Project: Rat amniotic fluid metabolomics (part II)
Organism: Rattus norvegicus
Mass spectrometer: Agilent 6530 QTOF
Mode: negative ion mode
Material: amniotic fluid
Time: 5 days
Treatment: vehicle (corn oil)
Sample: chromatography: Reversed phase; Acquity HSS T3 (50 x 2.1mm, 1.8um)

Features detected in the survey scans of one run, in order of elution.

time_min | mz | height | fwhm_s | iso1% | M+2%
25.11 | 381.373 | 1.4e3 | 4 | - | -
25.12 | 232.918 | 1.4e3 | 20 | - | -
25.12 | 174.868 | 1.2e3 | 11 | - | -
25.12 | 179.841 | 9.8e2 | 10 | - | -
25.12 | 271.838 | 8.9e2 | 6 | - | -
25.13 | 880.610 | 1.3e3 | 3 | - | -
25.14 | 248.966 | 1.9e3 | 17 | - | -
25.14 | 393.163 | 1.1e3 | 5 | - | -
25.14 | 269.840 | 1.0e3 | 17 | - | -
25.14 | 508.880 | 1.2e3 | 8 | - | -
25.14 | 188.903 | 1.1e3 | 7 | - | -
25.15 | 130.878 | 1.9e3 | 52 | - | -
25.15 | 768.524 | 1.4e3 | 5 | 54 | -
25.15 | 699.478 | 1.1e3 | 6 | - | -
25.15 | 127.871 | 9.7e2 | 31 | - | -
25.16 | 764.581 | 3.6e3 | 6 | 44 | 19
25.16 | 818.560 | 1.3e3 | 4 | - | -
25.16 | 885.550 | 1.1e3 | 40 | - | -
25.16 | 886.549 | 1.1e3 | 8 | 40 | -
25.16 | 195.850 | 1.0e3 | 8 | - | -
25.17 | 327.189 | 9.5e2 | 3 | - | -
25.17 | 300.901 | 9.2e2 | 28 | - | -
25.17 | 754.553 | 8.8e2 | 5 | - | -
25.18 | 271.836 | 9.1e2 | 11 | - | -
25.19 | 215.870 | 1.1e3 | 6 | - | -
25.19 | 378.918 | 1.5e3 | 37 | - | -
25.20 | 102.933 | 3.8e3 | 7 | - | -
25.20 | 102.952 | 2.6e3 | 8 | - | -
25.21 | 508.874 | 1.1e3 | 6 | - | -
25.21 | 393.165 | 9.7e2 | 10 | - | -
25.22 | 284.876 | 1.2e3 | 14 | - | -
25.23 | 910.519 | 1.0e3 | 5 | 54 | -
25.23 | 482.877 | 8.8e2 | 19 | - | -
25.24 | 904.503 | 1.2e3 | 6 | 68 | -
25.24 | 972.492 | 1.1e3 | 6 | - | -
25.24 | 842.534 | 2.4e3 | 5 | 57 | -
25.24 | 446.904 | 9.8e2 | 12 | - | -
25.25 | 200.861 | 1.4e3 | 4 | - | -
25.25 | 230.873 | 1.2e3 | 7 | - | -
25.25 | 854.606 | 1.1e3 | 4 | - | -
25.26 | 200.858 | 1.5e3 | 9 | - | -
25.26 | 675.476 | 1.1e3 | 7 | - | -
25.28 | 414.889 | 1.1e3 | 34 | - | -
25.28 | 508.877 | 1.0e3 | 13 | - | -
25.29 | 326.188 | 2.6e3 | 24 | - | -
25.29 | 584.249 | 1.4e3 | 5 | - | -
25.30 | 218.955 | 1.7e3 | 17 | - | -
25.30 | 576.217 | 1.6e3 | 5 | 36 | 48
25.30 | 574.224 | 1.5e3 | 5 | - | -
25.30 | 232.916 | 1.4e3 | 18 | - | -
25.30 | 189.918 | 1.3e3 | 9 | - | -
25.30 | 327.188 | 9.7e2 | 5 | - | -
25.31 | 858.586 | 1.6e3 | 5 | 57 | -
25.31 | 193.942 | 9.3e2 | 22 | - | -
25.31 | 369.237 | 9.2e2 | 15 | - | -
25.32 | 780.570 | 1.1e3 | 6 | 47 | 59
25.32 | 391.286 | 1.1e3 | 18 | 35 | -
25.32 | 327.183 | 1.0e3 | 11 | - | -
25.32 | 284.267 | 9.2e2 | 17 | - | -
25.33 | 776.560 | 2.3e3 | 16 | - | -
25.33 | 871.617 | 1.4e3 | 6 | 63 | -
25.33 | 793.601 | 1.2e3 | 7 | - | -
25.34 | 726.546 | 1.8e3 | 5 | 42 | -
25.34 | 792.598 | 1.4e3 | 6 | - | -
25.34 | 857.600 | 1.2e3 | 8 | - | -
25.34 | 348.955 | 9.2e2 | 4 | - | -
25.34 | 362.946 | 1.6e3 | 5 | 33 | -
25.34 | 230.877 | 1.1e3 | 4 | - | -
25.34 | 260.907 | 1.0e3 | 8 | - | -
25.34 | 159.980 | 1.0e3 | 6 | - | -
25.35 | 818.535 | 2.0e3 | 5 | 51 | 21
25.35 | 191.864 | 1.5e3 | 3 | - | -
25.35 | 148.936 | 1.3e3 | 8 | - | -
25.36 | 886.533 | 1.1e3 | 6 | 48 | -
25.36 | 948.496 | 1.0e3 | 6 | 45 | -
25.37 | 842.625 | 2.1e3 | 5 | 59 | 51
25.37 | 698.506 | 1.8e3 | 4 | 58 | 22
25.37 | 188.903 | 1.2e3 | 11 | - | -
25.37 | 602.529 | 1.2e3 | 4 | - | -
25.37 | 289.917 | 1.2e3 | 9 | - | -
25.38 | 856.609 | 1.9e3 | 9 | - | -
25.38 | 938.602 | 1.8e3 | 6 | 92 | 55
25.38 | 852.661 | 1.4e3 | 6 | 67 | -
25.39 | 328.891 | 8.9e2 | 17 | - | -
25.41 | 162.932 | 9.7e2 | 20 | - | -
25.42 | 194.922 | 9.5e2 | 7 | - | -
25.44 | 874.579 | 2.1e3 | 7 | 48 | 19
25.45 | 796.564 | 1.7e3 | 7 | - | -
25.45 | 199.804 | 1.2e3 | 14 | - | -
25.45 | 174.874 | 1.0e3 | 10 | - | -
25.45 | 942.567 | 9.1e2 | 7 | 64 | -
25.46 | 936.551 | 8.9e2 | 6 | - | -
25.47 | 284.926 | 1.2e3 | 18 | - | -
25.47 | 269.841 | 1.0e3 | 11 | - | -
25.48 | 172.872 | 1.2e3 | 4 | - | -
25.48 | 199.848 | 9.3e2 | 7 | - | -
25.49 | 215.872 | 1.0e3 | 33 | - | -
25.49 | 233.861 | 9.3e2 | 20 | - | -
25.50 | 482.876 | 1.0e3 | 22 | - | -
25.51 | 777.564 | 1.2e3 | 10 | 64 | -
25.54 | 885.554 | 1.1e3 | 27 | - | -
25.54 | 857.603 | 9.9e2 | 6 | - | -
25.54 | 184.902 | 1.1e3 | 14 | - | -
25.55 | 207.925 | 1.1e3 | 5 | - | -
25.56 | 284.877 | 2.4e3 | 12 | 32 | -
25.56 | 268.853 | 1.0e3 | 21 | - | -
25.57 | 840.620 | 9.9e2 | 6 | - | -
25.58 | 174.870 | 1.0e3 | 4 | - | -
25.58 | 148.939 | 9.8e2 | 6 | - | -
25.59 | 829.646 | 2.0e3 | 8 | 76 | -
25.59 | 508.875 | 1.0e3 | 39 | - | -
25.59 | 812.541 | 8.9e2 | 6 | 60 | -
25.59 | 189.917 | 1.0e3 | 15 | - | -
25.60 | 744.556 | 3.4e3 | 5 | 52 | 14
25.60 | 794.572 | 1.4e3 | 6 | 67 | -
25.60 | 269.838 | 1.3e3 | 14 | - | -
25.61 | 287.835 | 9.1e2 | 18 | - | -
25.62 | 197.808 | 2.3e3 | 32 | - | -
25.62 | 195.811 | 1.9e3 | 27 | - | -
25.63 | 203.885 | 2.1e3 | 52 | - | -
25.63 | 968.582 | 1.2e3 | 7 | 50 | -
25.63 | 962.574 | 1.1e3 | 7 | 65 | -
25.63 | 270.847 | 9.0e2 | 13 | - | -
25.64 | 822.581 | 2.0e3 | 7 | 65 | 60
25.64 | 195.849 | 1.1e3 | 43 | - | -
25.64 | 289.918 | 1.1e3 | 19 | - | -
25.64 | 918.556 | 8.9e2 | 8 | 60 | -
25.64 | 882.622 | 8.9e2 | 8 | 58 | -
25.64 | 962.564 | 1.1e3 | 6 | 69 | -
25.64 | 271.837 | 1.0e3 | 33 | - | -
25.64 | 414.892 | 9.9e2 | 3 | - | -
25.65 | 900.597 | 2.6e3 | 7 | 59 | 21
25.65 | 207.922 | 1.7e3 | 6 | - | -
25.65 | 248.967 | 1.2e3 | 9 | - | -
25.65 | 215.874 | 9.4e2 | 4 | - | -
25.66 | 159.947 | 2.0e3 | 14 | - | -
25.66 | 268.854 | 1.2e3 | 9 | - | -
25.67 | 207.925 | 1.5e3 | 3 | - | -
25.67 | 120.910 | 9.3e2 | 20 | - | -
25.68 | 651.477 | 2.3e3 | 5 | 33 | 44
25.69 | 846.638 | 1.6e3 | 6 | 84 | 41
25.69 | 303.897 | 9.6e2 | 14 | - | -
25.71 | 941.609 | 1.4e3 | 7 | 66 | 28
25.71 | 218.954 | 1.2e3 | 5 | - | -
25.71 | 199.805 | 1.1e3 | 13 | - | -
25.71 | 184.904 | 1.0e3 | 4 | - | -
25.72 | 845.632 | 3.0e3 | 7 | - | -
25.72 | 923.648 | 2.8e3 | 6 | 60 | 25
25.72 | 985.619 | 1.7e3 | 6 | 47 | -
25.72 | 164.838 | 1.4e3 | 16 | - | -
25.72 | 991.636 | 1.3e3 | 7 | 64 | -
25.72 | 169.834 | 1.0e3 | 10 | - | -
25.73 | 138.897 | 1.7e3 | 12 | - | -
25.73 | 913.622 | 1.2e3 | 7 | 78 | -
25.73 | 189.918 | 1.2e3 | 5 | - | -
25.76 | 776.562 | 1.5e3 | 5 | 43 | -
25.76 | 270.846 | 1.0e3 | 8 | - | -
25.77 | 246.888 | 9.7e2 | 19 | - | -
25.79 | 162.931 | 9.2e2 | 15 | - | -
25.79 | 184.904 | 1.1e3 | 5 | - | -
25.80 | 189.913 | 9.0e2 | 3 | - | -
25.81 | 132.872 | 2.0e3 | 4 | - | -
25.82 | 983.987 | 1.1e3 | 4 | - | -
25.83 | 201.884 | 2.5e3 | 15 | - | -
25.84 | 166.924 | 1.7e3 | 114 | - | -
25.86 | 246.888 | 1.1e3 | 4 | - | -
25.86 | 289.834 | 9.2e2 | 12 | - | -
25.87 | 304.913 | 2.0e3 | 82 | - | -
25.87 | 190.904 | 1.0e3 | 14 | - | -
25.89 | 340.202 | 8.8e2 | 8 | - | -
25.90 | 465.304 | 1.3e3 | 58 | 33 | -
25.90 | 885.552 | 1.1e3 | 17 | - | -
25.90 | 291.790 | 1.1e3 | 4 | - | -
25.90 | 192.930 | 1.0e3 | 6 | - | -
25.91 | 285.877 | 1.5e3 | 41 | - | -
25.91 | 260.899 | 1.5e3 | 6 | - | -
25.92 | 550.859 | 9.1e2 | 36 | - | -
25.94 | 818.630 | 2.5e3 | 6 | 63 | 49
25.94 | 828.661 | 2.4e3 | 5 | 56 | 29
25.95 | 914.604 | 3.4e3 | 5 | 78 | 35
25.96 | 174.874 | 1.2e3 | 15 | - | -
25.97 | 184.907 | 1.1e3 | 12 | - | -
25.98 | 207.920 | 1.0e3 | 11 | - | -
25.99 | 159.945 | 1.4e3 | 12 | - | -
25.99 | 695.501 | 1.1e3 | 5 | 56 | -
25.99 | 219.837 | 1.1e3 | 64 | - | -
25.99 | 289.834 | 1.0e3 | 7 | - | -
26.00 | 724.518 | 1.8e3 | 5 | 63 | 18
26.00 | 189.915 | 9.5e2 | 8 | - | -
26.00 | 215.873 | 9.2e2 | 12 | - | -
26.01 | 628.545 | 1.1e3 | 5 | 41 | 49
26.01 | 278.894 | 1.0e3 | 8 | - | -
26.02 | 300.899 | 1.1e3 | 19 | - | -
26.02 | 653.494 | 9.3e2 | 4 | - | -
26.02 | 508.871 | 9.0e2 | 4 | - | -
26.03 | 440.888 | 1.2e3 | 100 | - | -
26.03 | 246.889 | 1.1e3 | 7 | - | -
26.05 | 172.869 | 1.0e3 | 6 | - | -
26.06 | 199.850 | 1.9e3 | 22 | - | -
26.06 | 192.925 | 1.3e3 | 4 | - | -
